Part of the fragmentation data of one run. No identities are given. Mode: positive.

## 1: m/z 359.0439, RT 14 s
# m/z (Th), Intensity
126.974, 0.07
132.003, 0.26
138.054, 0.05
146.020, 0.14
160.035, 0.06
175.046, 0.06
189.061, 0.08
199.991, 0.42
204.024, 0.26
226.007, 0.07
243.033, 0.05
255.034, 0.21
257.048, 0.15
269.049, 1.00
270.052, 0.08
271.062, 0.06
283.028, 0.05
287.058, 0.08
301.038, 0.41
315.055, 0.08
359.044, 0.67

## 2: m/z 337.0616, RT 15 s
# m/z (Th), Intensity
103.984, 0.03
132.004, 0.49
138.053, 0.11
146.019, 0.32
160.035, 0.10
162.051, 0.04
164.030, 0.05
175.045, 0.22
178.009, 0.19
182.043, 0.03
189.061, 0.07
190.009, 0.04
203.043, 0.04
203.077, 0.34
204.024, 0.69
205.028, 0.04
217.057, 0.09
221.050, 0.10
221.088, 0.05
233.051, 0.19
235.068, 0.10
247.066, 0.06
261.046, 0.15
279.057, 0.64
280.060, 0.06
337.061, 1.00

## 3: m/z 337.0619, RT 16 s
# m/z (Th), Intensity
103.985, 0.04
132.003, 0.52
134.019, 0.05
138.052, 0.13
146.019, 0.35
160.036, 0.07
164.030, 0.03
174.015, 0.05
175.046, 0.26
178.009, 0.21
182.042, 0.07
189.061, 0.07
190.010, 0.04
191.077, 0.05
203.039, 0.04
203.077, 0.30
204.025, 0.67
205.028, 0.05
217.056, 0.10
221.050, 0.13
221.089, 0.04
233.051, 0.16
235.067, 0.09
247.065, 0.09
261.046, 0.12
279.057, 0.74
280.058, 0.08
337.062, 1.00

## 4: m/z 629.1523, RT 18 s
# m/z (Th), Intensity
315.080, 0.11
337.062, 1.00
338.064, 0.14

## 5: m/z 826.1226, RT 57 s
# m/z (Th), Intensity
188.071, 0.40
205.098, 0.13
622.028, 1.00
623.034, 0.12

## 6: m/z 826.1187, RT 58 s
# m/z (Th), Intensity
188.071, 0.29
189.073, 0.05
205.097, 0.15
249.062, 0.06
622.029, 1.00
623.034, 0.14

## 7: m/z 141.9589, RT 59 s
# m/z (Th), Intensity
90.049, 0.05
91.056, 0.12
103.056, 0.08
115.054, 1.00
116.056, 0.17
117.059, 0.33
128.051, 0.12
140.050, 0.06

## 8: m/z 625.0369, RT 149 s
# m/z (Th), Intensity
477.989, 0.05
540.006, 0.12
622.029, 1.00
623.033, 0.19

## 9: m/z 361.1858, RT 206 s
# m/z (Th), Intensity
111.078, 0.06
149.020, 0.07
154.122, 0.19
302.891, 0.05
318.194, 0.08
361.182, 1.00

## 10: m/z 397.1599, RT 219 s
# m/z (Th), Intensity
173.122, 0.02
234.147, 0.03
273.069, 0.02
361.181, 0.10
397.161, 1.00

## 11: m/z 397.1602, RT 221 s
# m/z (Th), Intensity
127.032, 0.01
361.185, 0.04
362.193, 0.02
397.162, 1.00

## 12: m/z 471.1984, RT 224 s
# m/z (Th), Intensity
156.076, 0.05
183.100, 0.01
218.021, 0.02
233.072, 0.01
254.103, 0.01
259.116, 0.01
311.082, 0.02
353.087, 0.02
435.222, 0.12
436.227, 0.01
468.258, 0.01
471.198, 1.00

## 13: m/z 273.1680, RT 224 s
# m/z (Th), Intensity
84.961, 0.04
215.124, 0.04
271.153, 0.13
273.168, 1.00

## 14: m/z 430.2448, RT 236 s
# m/z (Th), Intensity
99.046, 0.07
102.090, 0.11
115.038, 0.06
123.118, 0.23
159.065, 0.32
216.125, 1.00
217.129, 0.14
242.142, 0.05
430.240, 0.09

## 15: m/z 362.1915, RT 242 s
# m/z (Th), Intensity
89.065, 0.27
151.076, 0.28
218.154, 0.57
245.073, 0.32
283.101, 0.29
285.028, 0.28
362.191, 1.00

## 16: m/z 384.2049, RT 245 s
# m/z (Th), Intensity
313.203, 0.05
381.695, 0.09
384.206, 1.00

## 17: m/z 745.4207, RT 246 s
# m/z (Th), Intensity
745.418, 1.00

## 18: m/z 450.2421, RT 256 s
# m/z (Th), Intensity
89.061, 0.02
133.089, 0.02
233.077, 0.02
277.094, 0.02
304.186, 0.03
306.957, 0.02
447.236, 0.10
447.733, 0.05
448.236, 0.02
450.244, 1.00

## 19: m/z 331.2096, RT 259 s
# m/z (Th), Intensity
197.117, 0.02
227.119, 0.02
241.099, 0.02
268.101, 0.02
329.194, 0.11
331.209, 1.00

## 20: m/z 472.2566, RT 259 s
# m/z (Th), Intensity
89.059, 0.02
133.085, 0.02
144.078, 0.04
290.218, 0.02
308.218, 0.02
447.234, 0.02
469.246, 0.06
469.747, 0.08
470.257, 0.02
472.257, 1.00

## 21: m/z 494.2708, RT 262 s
# m/z (Th), Intensity
277.096, 0.02
320.133, 0.02
332.222, 0.05
333.059, 0.02
350.233, 0.02
354.191, 0.02
453.185, 0.02
491.161, 0.26
491.266, 0.04
491.763, 0.04
492.163, 0.09
492.298, 0.07
494.270, 1.00

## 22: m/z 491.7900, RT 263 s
# m/z (Th), Intensity
453.185, 0.08
455.186, 0.05
489.163, 1.00
490.167, 0.23

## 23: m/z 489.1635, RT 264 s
# m/z (Th), Intensity
89.062, 0.02
144.078, 0.02
147.067, 0.02
311.090, 0.03
385.050, 0.02
453.190, 0.11
454.181, 0.02
455.179, 0.03
489.163, 1.00

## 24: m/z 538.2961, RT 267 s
# m/z (Th), Intensity
89.060, 0.02
133.089, 0.01
144.078, 0.02
209.115, 0.04
535.286, 0.02
535.780, 0.02
536.292, 0.02
538.296, 1.00

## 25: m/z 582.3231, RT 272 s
# m/z (Th), Intensity
89.062, 0.04
558.008, 0.02
579.319, 0.04
580.286, 0.03
580.320, 0.03
582.320, 1.00

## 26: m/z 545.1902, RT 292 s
# m/z (Th), Intensity
323.157, 0.05
325.180, 0.08
369.166, 0.18
509.209, 0.08
510.208, 0.04
511.217, 0.04
543.252, 0.04
545.192, 1.00

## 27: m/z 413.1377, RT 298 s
# m/z (Th), Intensity
142.939, 1.00
144.935, 0.04
145.100, 0.07
157.099, 0.05
159.116, 0.06
160.950, 0.05
197.132, 0.10
213.165, 0.11
214.168, 0.05
225.166, 0.06
253.195, 0.16
254.198, 0.10

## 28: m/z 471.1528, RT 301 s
# m/z (Th), Intensity
129.055, 0.02
164.924, 0.03
165.092, 0.02
290.219, 0.02
399.197, 0.02
435.181, 0.10
437.180, 0.03
471.153, 1.00

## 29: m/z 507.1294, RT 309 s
# m/z (Th), Intensity
257.221, 0.04
471.152, 0.16
472.157, 0.06
473.142, 0.08
507.130, 1.00

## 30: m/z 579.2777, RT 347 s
# m/z (Th), Intensity
297.126, 0.46
385.237, 0.30
386.238, 0.06
403.245, 1.00
404.249, 0.18
405.245, 0.05
488.261, 0.04
579.275, 0.08

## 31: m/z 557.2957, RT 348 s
# m/z (Th), Intensity
107.049, 0.11
133.066, 0.13
145.066, 0.12
147.081, 0.14
151.041, 0.09
159.081, 0.08
161.059, 0.07
191.070, 0.04
309.224, 0.05
317.251, 0.15
327.234, 0.18
328.236, 0.07
345.244, 1.00
346.249, 0.22
381.202, 0.06
492.248, 0.05
494.291, 0.12
510.249, 0.05
555.282, 0.06

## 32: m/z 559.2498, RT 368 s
# m/z (Th), Intensity
363.191, 0.22
364.195, 0.10
365.209, 1.00
366.212, 0.28
367.217, 0.08
381.201, 0.20
383.219, 0.87
384.223, 0.19
385.235, 0.22
386.237, 0.05
559.258, 0.10

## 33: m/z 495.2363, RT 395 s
# m/z (Th), Intensity
109.099, 0.05
458.227, 0.09
476.245, 0.09
495.232, 1.00

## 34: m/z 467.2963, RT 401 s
# m/z (Th), Intensity
93.071, 0.04
464.265, 0.06
465.279, 0.15
467.297, 1.00

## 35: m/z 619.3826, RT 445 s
# m/z (Th), Intensity
125.992, 0.04
253.196, 0.05
274.929, 0.04
281.228, 0.05
287.950, 0.05
289.947, 0.07
331.955, 0.12
333.952, 0.04
351.962, 0.10
393.972, 0.19
411.983, 0.05
413.979, 0.13
415.974, 0.13
439.322, 0.10
455.989, 0.18
457.986, 0.08
475.997, 0.24
477.990, 0.30
540.004, 1.00
541.008, 0.11
558.017, 0.33

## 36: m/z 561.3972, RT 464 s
# m/z (Th), Intensity
137.056, 0.03
561.395, 1.00

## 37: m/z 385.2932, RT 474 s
# m/z (Th), Intensity
297.281, 0.20
298.284, 0.11
324.324, 0.07
325.333, 0.08
383.326, 0.05
385.292, 1.00

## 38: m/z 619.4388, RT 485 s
# m/z (Th), Intensity
125.991, 0.05
269.937, 0.04
287.944, 0.04
289.944, 0.05
290.929, 0.06
321.241, 0.09
331.955, 0.09
333.949, 0.04
349.966, 0.04
351.962, 0.08
352.942, 0.05
353.959, 0.07
393.972, 0.16
413.977, 0.19
415.972, 0.16
455.989, 0.17
457.984, 0.08
475.996, 0.18
477.989, 0.37
478.987, 0.04
494.006, 0.05
540.006, 1.00
541.006, 0.06
558.018, 0.30
619.440, 0.79

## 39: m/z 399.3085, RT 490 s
# m/z (Th), Intensity
267.125, 0.03
283.264, 0.04
296.300, 0.03
297.145, 0.03
311.296, 0.08
312.301, 0.03
343.223, 0.23
344.223, 0.04
399.309, 1.00

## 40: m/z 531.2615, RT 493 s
# m/z (Th), Intensity
123.044, 0.02
179.068, 0.01
181.084, 0.02
209.078, 0.01
319.110, 0.01
361.231, 0.03
375.170, 0.03
495.301, 0.01
529.348, 0.02
529.395, 0.02
531.260, 1.00

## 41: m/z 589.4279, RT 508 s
# m/z (Th), Intensity
137.061, 0.04
587.549, 0.14
589.427, 1.00

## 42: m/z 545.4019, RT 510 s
# m/z (Th), Intensity
371.253, 0.05
485.258, 0.04
545.404, 1.00

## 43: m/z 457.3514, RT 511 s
# m/z (Th), Intensity
80.946, 0.02
97.066, 0.03
164.926, 0.02
261.134, 0.02
343.222, 0.16
344.224, 0.02
357.227, 0.02
455.328, 0.02
457.350, 1.00

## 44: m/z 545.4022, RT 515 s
# m/z (Th), Intensity
223.094, 0.04
305.132, 0.04
545.402, 1.00

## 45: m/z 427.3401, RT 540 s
# m/z (Th), Intensity
109.103, 0.05
121.062, 0.06
135.076, 0.06
159.117, 0.05
183.061, 0.06
311.297, 0.10
427.340, 1.00

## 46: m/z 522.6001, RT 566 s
# m/z (Th), Intensity
298.349, 0.03
522.597, 1.00

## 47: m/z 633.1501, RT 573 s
# m/z (Th), Intensity
73.046, 0.02
167.054, 0.02
207.029, 0.01
223.063, 0.08
224.065, 0.03
225.057, 0.02
226.047, 0.02
227.042, 0.02
242.851, 0.02
282.055, 0.01
285.011, 0.03
287.004, 0.01
297.082, 0.01
299.062, 0.02
300.060, 0.03
301.060, 0.02
355.069, 0.07
356.072, 0.04
357.070, 0.08
358.068, 0.04
359.030, 0.03
359.072, 0.02
361.026, 0.02
371.100, 0.02
374.092, 0.01
375.098, 0.01
631.486, 0.01
633.150, 1.00

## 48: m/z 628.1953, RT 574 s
# m/z (Th), Intensity
73.047, 0.07
123.045, 0.07
149.050, 0.07
167.056, 0.06
223.065, 0.58
224.062, 0.15
225.043, 0.36
266.999, 0.09
267.995, 0.07
281.054, 0.20
282.050, 0.07
285.011, 0.33
297.082, 0.07
299.061, 0.30
300.060, 0.11
301.059, 0.07
331.101, 0.07
341.021, 0.12
343.103, 0.10
355.071, 1.00
356.071, 0.35
357.073, 0.21
359.030, 0.17
360.025, 0.08
371.103, 0.20
372.098, 0.09
373.095, 0.13
429.085, 0.10

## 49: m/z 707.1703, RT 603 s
# m/z (Th), Intensity
223.065, 0.03
224.063, 0.01
225.060, 0.02
282.051, 0.02
283.050, 0.01
285.015, 0.02
286.012, 0.01
287.007, 0.02
299.064, 0.04
300.066, 0.02
301.065, 0.02
341.020, 0.01
342.024, 0.01
343.015, 0.01
355.072, 0.08
356.071, 0.05
357.067, 0.09
358.071, 0.03
359.028, 0.02
360.030, 0.02
361.027, 0.04
362.025, 0.02
371.104, 0.02
373.100, 0.04
429.084, 0.02
430.091, 0.01
431.086, 0.03
707.169, 1.00

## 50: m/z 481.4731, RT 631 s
# m/z (Th), Intensity
123.044, 0.07
181.087, 0.04
184.891, 0.06
197.081, 0.04
198.183, 0.09
209.078, 0.05
225.234, 0.12
226.218, 0.95
227.219, 0.16
237.112, 0.10
243.245, 0.12
281.299, 0.10
282.280, 1.00
283.281, 0.12
299.306, 0.11
310.314, 0.11

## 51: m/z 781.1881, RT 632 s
# m/z (Th), Intensity
147.068, 0.01
149.045, 0.01
223.064, 0.03
224.063, 0.02
226.046, 0.01
281.053, 0.04
282.050, 0.01
283.051, 0.02
285.007, 0.02
286.007, 0.02
299.061, 0.06
300.062, 0.03
301.064, 0.03
341.019, 0.02
355.070, 0.09
356.074, 0.07
357.068, 0.08
358.066, 0.03
359.028, 0.04
360.027, 0.02
361.024, 0.03
371.102, 0.01
372.107, 0.02
373.100, 0.04
430.092, 0.01
431.094, 0.02
779.532, 0.01
781.187, 1.00

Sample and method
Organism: Homo sapiens
Instrument: maXis
Preparation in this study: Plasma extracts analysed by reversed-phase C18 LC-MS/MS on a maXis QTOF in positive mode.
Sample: material: blood plasma; method: C18 reversed phase, positive mode, maXis QTOF
Dataset: ONR - Human-Plasma - QTOF
